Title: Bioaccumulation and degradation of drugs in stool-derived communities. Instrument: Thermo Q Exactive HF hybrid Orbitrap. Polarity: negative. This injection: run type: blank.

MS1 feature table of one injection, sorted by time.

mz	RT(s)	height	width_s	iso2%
329.025	81	3.7e4	6	-
433.031	81	3.4e4	3	-
183.848	81	3.0e4	10	-
295.041	81	3.0e4	3	-
467.034	81	2.7e4	5	-
82.040	81	2.2e4	3	-
327.859	82	3.5e4	11	-
293.006	82	3.2e4	6	-
104.953	82	2.9e4	7	-
411.029	82	2.9e4	2	-
239.129	82	2.7e4	5	-
433.012	82	2.7e4	5	-
148.918	82	2.5e4	6	-
309.171	82	2.4e4	3	-
135.044	82	2.2e4	5	-
259.816	82	1.4e5	36	-
138.019	82	1.2e5	14	-
155.012	82	5.4e4	45	-
393.019	82	3.3e4	16	-
609.558	82	2.9e4	2	-
117.015	82	2.5e4	2	-
311.015	82	5.5e4	51	-
219.845	82	5.3e4	39	-
313.012	82	4.5e4	45	-
401.042	82	4.4e4	40	-
361.012	82	4.0e4	48	-
267.026	82	3.9e4	15	-
121.010	82	3.8e4	13	-
359.033	82	3.5e4	4	-
106.040	82	3.5e4	29	-
147.006	82	3.2e4	16	-
197.003	82	3.0e4	6	-
171.102	82	3.0e4	1	-
61.996	82	2.9e4	7	-
425.026	82	2.6e4	2	-
383.035	83	3.6e4	21	-
324.993	83	2.9e4	4	-
427.021	83	2.8e4	2	-
289.029	83	3.6e4	5	-
221.842	83	3.3e4	11	-
